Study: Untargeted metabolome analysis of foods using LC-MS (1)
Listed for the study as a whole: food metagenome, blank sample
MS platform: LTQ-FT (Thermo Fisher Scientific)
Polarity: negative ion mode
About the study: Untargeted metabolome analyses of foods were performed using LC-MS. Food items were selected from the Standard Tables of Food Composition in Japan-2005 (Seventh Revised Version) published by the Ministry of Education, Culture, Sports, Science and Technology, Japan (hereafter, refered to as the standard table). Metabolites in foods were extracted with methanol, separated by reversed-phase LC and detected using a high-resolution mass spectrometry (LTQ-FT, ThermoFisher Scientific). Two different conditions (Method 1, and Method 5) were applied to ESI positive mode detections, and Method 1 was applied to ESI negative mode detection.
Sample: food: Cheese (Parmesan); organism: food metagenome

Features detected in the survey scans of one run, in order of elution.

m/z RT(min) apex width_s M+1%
749.350 43.64 6.7e4 18 42
1343.806 43.64 3.7e4 13 79
561.261 43.64 1.2e4 24 -
889.514 43.67 1.5e4 26 50
1315.608 43.67 1.1e4 10 131
829.446 43.70 4.7e4 16 41
789.188 43.70 1.7e4 22 -
1403.759 43.70 1.2e4 10 -
424.953 43.70 1.1e4 48 -
1191.134 43.74 5.6e4 13 151
1108.067 43.74 1.9e4 10 65
394.596 43.74 1.3e4 69 -
1288.696 43.74 1.2e4 17 188
203.112 43.77 4.7e4 18 -
846.335 43.80 2.8e4 15 75
556.314 43.80 1.6e4 24 -
1304.693 43.80 1.5e4 11 152
759.429 43.80 1.3e4 16 37
728.382 43.80 1.2e4 18 35
613.843 43.80 1.2e4 8 -
663.262 43.83 1.1e4 50 -
319.133 43.86 6.0e4 30 -
690.558 43.86 1.9e4 18 -
789.203 43.86 1.4e4 9 -
925.978 43.89 3.4e4 12 80
522.249 43.89 2.1e4 24 23
1143.540 43.89 1.5e4 16 78
661.251 43.89 1.2e4 44 -
543.303 43.93 4.8e4 22 29
789.153 43.93 1.2e4 18 -
1074.102 43.96 2.3e4 10 113
690.493 43.96 1.5e4 6 -
613.786 43.96 1.1e4 16 -
1241.147 44.00 1.3e4 13 175
1260.195 44.03 3.6e4 11 139
1213.622 44.07 3.7e4 13 123
422.193 44.07 2.8e4 25 24
1344.233 44.07 1.9e4 13 -
1426.779 44.07 1.6e4 9 36
1344.733 44.07 1.4e4 13 -
1223.608 44.07 1.2e4 13 -
1340.724 44.11 5.2e4 11 -
1305.687 44.11 2.1e4 11 133
789.176 44.14 1.6e4 15 -
552.436 44.14 1.6e4 56 -
424.950 44.14 1.1e4 15 -
817.445 44.18 5.6e4 26 37
1204.130 44.18 4.0e4 13 141
1191.051 44.18 3.6e4 15 116
1070.996 44.18 1.8e4 18 98
671.351 44.18 1.7e4 11 -
372.156 44.18 1.3e4 22 22
1237.050 44.18 1.3e4 11 125
646.287 44.21 2.8e4 46 -
613.826 44.21 2.0e4 16 -
552.444 44.21 1.4e4 15 -
427.206 44.25 5.9e4 54 21
1349.661 44.25 5.6e4 13 85
1020.562 44.27 1.4e4 22 60
1341.729 44.30 6.1e4 22 160
662.259 44.30 3.8e4 52 -
903.931 44.30 3.2e4 11 104
690.542 44.33 2.5e4 28 -
613.814 44.33 2.4e4 37 -
789.187 44.33 2.2e4 35 -
552.436 44.33 2.0e4 21 -
632.298 44.36 2.4e4 31 42
160.882 44.36 2.2e4 7 -
613.781 44.39 1.5e4 17 -
505.267 44.39 1.4e4 16 -
1104.816 44.39 1.2e4 22 -
424.928 44.39 1.1e4 11 -
394.578 44.39 1.1e4 8 -
982.501 44.42 5.3e4 17 53
804.411 44.42 4.9e4 15 36
1097.473 44.42 4.9e4 20 89
804.345 44.42 3.0e4 15 57
613.821 44.42 2.3e4 16 -
481.267 44.42 1.6e4 26 -
804.434 44.42 1.6e4 15 54
804.442 44.42 1.4e4 15 45
804.458 44.42 1.3e4 15 52
1348.940 44.42 1.2e4 21 -
161.083 44.42 1.2e4 13 -
1029.493 44.46 5.5e4 17 57
690.519 44.46 3.5e4 20 -
613.796 44.46 3.1e4 21 -
789.162 44.46 2.6e4 20 -
805.370 44.46 2.5e4 19 61
394.584 44.46 1.9e4 11 -
1061.430 44.46 1.3e4 15 -
502.200 44.46 1.2e4 26 -
460.346 44.46 1.2e4 18 -
1138.640 44.50 5.8e4 12 134
896.542 44.50 2.8e4 15 47
376.224 44.50 1.8e4 22 -
515.207 44.50 1.5e4 23 34
579.340 44.50 1.5e4 22 -
394.590 44.50 1.3e4 19 -
424.942 44.50 1.3e4 22 -
1117.492 44.50 1.2e4 16 97
1037.079 44.54 4.8e4 11 122
565.161 44.54 2.9e4 17 -
942.541 44.54 2.2e4 17 43
1478.700 44.54 2.1e4 15 57
552.423 44.54 1.5e4 24 -
578.298 44.54 1.2e4 11 -
896.522 44.58 6.6e4 13 60
1334.695 44.58 1.6e4 13 116
1413.251 44.58 1.4e4 9 154
314.115 44.58 1.3e4 25 -
312.091 44.62 6.2e4 26 17
1238.177 44.62 2.0e4 10 171
654.361 44.62 1.7e4 12 45
566.283 44.62 1.1e4 19 33
896.560 44.65 2.2e4 15 57
975.448 44.65 1.2e4 10 46
968.483 44.68 6.4e4 14 57
690.505 44.68 1.7e4 12 -
619.346 44.68 1.2e4 28 -
552.409 44.68 1.2e4 12 -
833.439 44.71 4.3e4 14 43
1062.998 44.78 2.8e4 15 90
620.308 44.81 5.4e4 17 37
543.293 44.81 2.9e4 17 43
1381.037 44.81 1.7e4 32 -
621.325 44.81 1.6e4 32 -
424.952 44.81 1.4e4 17 -
690.535 44.85 3.5e4 23 -
424.948 44.85 1.7e4 21 -
1174.133 44.85 1.4e4 9 79
502.211 44.85 1.3e4 23 -
1264.347 44.89 2.9e4 11 134
1280.018 44.89 2.7e4 13 60
1280.351 44.89 2.4e4 11 -
1104.843 44.89 1.2e4 37 -
690.510 44.93 2.9e4 11 -
1279.686 44.93 2.9e4 11 93
613.791 44.93 2.7e4 11 -
939.490 44.93 2.6e4 11 83
1276.674 44.93 1.7e4 17 170
552.412 44.93 1.7e4 9 -
424.935 44.93 1.5e4 11 -
1004.508 44.93 1.4e4 11 -
1248.070 44.96 1.7e4 13 119
1278.009 44.96 1.2e4 13 -
1051.998 45.00 4.0e4 14 112
789.174 45.00 2.8e4 23 -
695.303 45.00 1.9e4 14 37
340.188 45.04 3.9e4 18 -
790.925 45.04 1.6e4 14 70
777.414 45.04 1.5e4 14 36
1180.049 45.04 1.5e4 11 143
1359.398 45.07 1.5e4 11 -
613.834 45.09 1.4e4 7 -
857.398 45.09 1.3e4 13 120
613.820 45.09 1.3e4 26 -
770.918 45.12 2.2e4 11 54
1211.566 45.12 1.8e4 11 58
1318.778 45.12 1.3e4 13 98
933.418 45.12 1.1e4 9 100
889.445 45.15 1.9e4 14 42
1024.518 45.15 1.7e4 18 -
1286.579 45.15 1.7e4 11 66
690.512 45.18 2.3e4 13 -
613.791 45.18 2.1e4 9 -
1350.714 45.18 1.5e4 12 -
1350.044 45.18 1.4e4 14 64
402.224 45.18 1.3e4 14 -
1188.626 45.22 2.0e4 20 -
1350.379 45.22 1.6e4 14 -
266.103 45.22 1.5e4 24 -
1098.602 45.22 1.2e4 12 65
1045.605 45.22 1.1e4 11 -
626.319 45.25 4.5e4 15 38
1041.609 45.25 3.4e4 15 55
690.547 45.29 3.0e4 13 -
613.823 45.29 2.9e4 9 -
995.604 45.29 2.8e4 13 47
789.198 45.29 2.3e4 20 -
1355.166 45.33 2.1e4 18 114
1295.675 45.33 1.8e4 14 150
1272.102 45.33 1.5e4 16 -
1320.697 45.33 1.4e4 16 293
1189.120 45.37 4.2e4 11 127
964.998 45.37 4.2e4 13 123
797.454 45.41 1.3e4 13 -
1398.684 45.41 1.3e4 20 153
690.521 45.44 4.2e4 23 -
1348.211 45.44 4.2e4 10 149
613.797 45.44 3.9e4 11 -
789.162 45.44 3.3e4 13 -
552.419 45.44 2.8e4 11 -
632.340 45.44 2.0e4 10 -
424.940 45.44 2.0e4 13 -
394.588 45.44 1.8e4 14 -
502.200 45.44 1.3e4 17 -
1039.487 45.44 1.2e4 15 -
690.508 45.48 3.7e4 8 -
613.787 45.48 3.5e4 10 -
807.449 45.48 3.3e4 12 51
789.146 45.48 3.0e4 10 -
1265.689 45.48 2.7e4 12 71
552.409 45.48 2.3e4 14 -
1185.653 45.48 2.3e4 12 63
690.490 45.48 1.8e4 10 -
1197.628 45.48 1.7e4 17 66
424.928 45.48 1.3e4 10 -
1196.617 45.48 1.3e4 10 -
480.814 45.48 1.1e4 49 -
562.516 45.51 1.5e4 58 -
520.342 45.51 1.4e4 51 -
611.608 45.51 1.3e4 49 -
959.686 45.54 3.3e4 59 -
424.952 45.54 1.9e4 29 -
481.781 45.54 1.4e4 55 -
690.545 45.58 4.3e4 18 -
613.821 45.58 3.7e4 10 -
1391.234 45.58 2.1e4 16 125
966.133 45.58 2.0e4 53 -
483.076 45.58 1.7e4 58 -
517.347 45.58 1.2e4 55 -
843.105 45.61 5.4e4 61 -
1120.623 45.61 4.2e4 38 -
789.182 45.61 3.8e4 35 -
552.439 45.61 2.9e4 19 -
481.136 45.61 2.4e4 63 -
1125.887 45.61 2.3e4 46 -
671.967 45.61 1.8e4 53 -
482.104 45.61 1.8e4 47 -
751.780 45.61 1.7e4 56 -
450.508 45.61 1.6e4 53 -
502.208 45.61 1.6e4 40 -
516.233 45.61 1.4e4 42 -
840.149 45.61 1.4e4 61 -
613.810 45.65 5.1e4 14 -
690.534 45.65 5.0e4 19 -
750.211 45.65 4.8e4 56 -
964.837 45.65 4.8e4 56 -
517.720 45.65 4.8e4 49 -
562.076 45.65 4.8e4 49 -
614.745 45.65 4.7e4 59 -
962.254 45.65 4.4e4 53 -
519.215 45.65 4.2e4 53 27
677.029 45.65 4.1e4 51 -
612.650 45.65 4.0e4 63 -
1124.127 45.65 3.9e4 38 -
967.433 45.65 3.9e4 53 -
516.975 45.65 3.8e4 53 -
747.093 45.65 3.6e4 49 -
561.199 45.65 3.5e4 56 -
560.324 45.65 3.5e4 63 -
673.225 45.65 3.3e4 51 -
748.649 45.65 3.3e4 53 -
552.429 45.65 3.3e4 26 -
563.839 45.65 3.3e4 51 -
1127.653 45.65 3.1e4 36 -
1122.372 45.65 3.0e4 34 -
675.756 45.65 2.9e4 53 -
610.569 45.65 2.9e4 49 -
847.078 45.65 2.9e4 44 -
518.840 45.65 2.7e4 46 -
846.081 45.65 2.5e4 53 -
613.696 45.65 2.4e4 49 -
518.466 45.65 2.3e4 49 -
839.169 45.65 2.3e4 53 -
615.798 45.65 2.2e4 53 -
483.726 45.65 2.2e4 49 -
845.087 45.65 2.1e4 53 -
841.132 45.65 2.1e4 51 -
394.589 45.65 2.0e4 21 -
480.493 45.65 2.0e4 35 -
560.761 45.65 2.0e4 46 -
518.093 45.65 1.7e4 49 -
519.590 45.65 1.6e4 49 58
564.725 45.65 1.6e4 40 -
559.452 45.65 1.6e4 61 -
1129.424 45.65 1.4e4 40 -
449.944 45.65 1.3e4 31 -
963.544 45.65 1.2e4 60 -
450.226 45.65 1.1e4 35 -
539.609 45.65 1.1e4 29 -
562.956 45.68 5.3e4 53 -
1435.245 45.68 2.4e4 16 -
424.958 45.68 2.2e4 36 -
394.604 45.68 2.0e4 36 -
1354.020 45.68 1.9e4 29 -
1104.866 45.68 1.9e4 16 -
1343.898 45.68 1.9e4 45 -
520.719 45.68 1.9e4 47 -
479.852 45.68 1.8e4 51 -
674.488 45.68 1.8e4 62 -
502.221 45.68 1.8e4 25 -
1348.939 45.68 1.7e4 56 -
561.637 45.68 1.7e4 36 -
424.963 45.68 1.4e4 18 -
359.737 45.68 1.3e4 27 -
480.172 45.68 1.2e4 38 -
844.094 45.68 1.1e4 38 -
1092.655 45.72 3.7e4 12 55
613.834 45.72 2.9e4 25 -
394.615 45.72 2.1e4 16 -
1266.615 45.72 1.7e4 10 -
424.979 45.72 1.4e4 14 -
1412.247 45.72 1.2e4 14 -
280.119 45.75 3.6e4 31 17
789.211 45.75 2.7e4 29 -
861.466 45.75 2.5e4 14 116
613.814 45.79 3.9e4 26 -
539.271 45.79 3.6e4 25 28
1435.747 45.79 1.7e4 14 -
359.733 45.79 1.3e4 32 -
1436.249 45.79 1.2e4 14 -
949.444 45.82 1.9e4 19 63
768.355 45.85 6.0e4 15 37
800.501 45.85 4.7e4 17 46
1178.588 45.85 3.0e4 13 135
1456.739 45.85 2.0e4 21 -
1457.238 45.85 1.1e4 17 -
1155.586 45.89 6.7e4 15 125
1336.710 45.89 5.8e4 15 76
613.798 45.89 1.9e4 13 -
424.943 45.89 1.3e4 19 -
1136.572 45.92 4.2e4 13 62
1142.655 45.92 2.2e4 13 62
552.421 45.92 1.3e4 21 -
424.948 45.92 1.2e4 11 -
667.851 45.92 1.1e4 13 -
1024.546 45.96 4.4e4 11 70
789.183 45.96 2.9e4 21 -
1099.052 45.96 1.9e4 11 -
1498.792 45.96 1.2e4 13 -
1398.788 46.00 3.1e4 19 187
801.416 46.00 2.2e4 15 97
632.340 46.03 5.5e4 13 63
985.481 46.03 4.5e4 13 53
1269.153 46.03 1.3e4 11 91
1054.547 46.07 2.8e4 15 106
1044.523 46.10 3.3e4 13 102
797.385 46.10 2.6e4 15 38
1121.567 46.14 2.0e4 15 129
1079.584 46.14 1.8e4 13 30
1067.527 46.14 1.5e4 11 156
394.612 46.14 1.2e4 13 -
1245.662 46.17 3.0e4 10 129
690.562 46.17 2.5e4 21 -
1352.219 46.17 1.6e4 8 81
933.435 46.17 1.4e4 11 -
552.449 46.17 1.4e4 15 -
1098.564 46.21 3.5e4 13 124
613.844 46.21 1.7e4 11 -
809.866 46.21 1.6e4 15 84
613.837 46.24 2.7e4 15 -
789.215 46.24 2.4e4 13 -
1446.833 46.24 1.7e4 13 160
578.298 46.24 1.4e4 13 -
1381.094 46.24 1.3e4 13 -
919.419 46.24 1.2e4 11 40
696.861 46.28 5.9e4 13 80
981.539 46.28 1.7e4 15 46
1099.543 46.28 1.2e4 15 58
690.544 46.31 3.4e4 9 -
424.954 46.31 1.7e4 13 -
1008.514 46.35 5.5e4 14 55
613.816 46.35 3.1e4 14 -
1066.092 46.35 1.7e4 14 166
424.948 46.35 1.6e4 14 -
920.715 46.35 1.2e4 14 -
1197.290 46.35 1.2e4 6 121
424.943 46.42 1.8e4 18 -
460.353 46.42 1.3e4 18 -
1038.522 46.45 2.7e4 18 145
661.319 46.45 1.9e4 22 33
165.055 46.45 1.5e4 8 -
1131.611 46.48 2.2e4 14 124
394.586 46.48 1.3e4 26 -
236.092 46.51 6.8e4 7 -
1224.587 46.51 5.4e4 29 107
1079.040 46.51 5.1e4 20 130
613.783 46.51 1.3e4 18 -
237.096 46.54 2.2e4 7 -
967.456 46.54 1.8e4 14 43
887.464 46.54 1.2e4 11 46
165.055 46.57 4.4e4 32 -
690.512 46.57 2.9e4 26 -
613.790 46.57 2.8e4 16 -
789.153 46.57 2.3e4 20 -
394.581 46.57 1.4e4 24 -
1189.035 46.57 1.2e4 13 130
1177.625 46.61 4.0e4 9 105
1112.579 46.64 3.4e4 13 118
165.056 46.64 2.4e4 34 -
1350.731 46.64 2.1e4 13 49
1213.088 46.64 1.9e4 11 -
147.045 46.64 1.6e4 9 -
1231.636 46.64 1.2e4 17 143
1224.134 46.69 1.9e4 9 113
1213.566 46.69 1.3e4 9 -
1473.282 46.69 1.2e4 11 147
1231.050 46.73 4.0e4 12 91
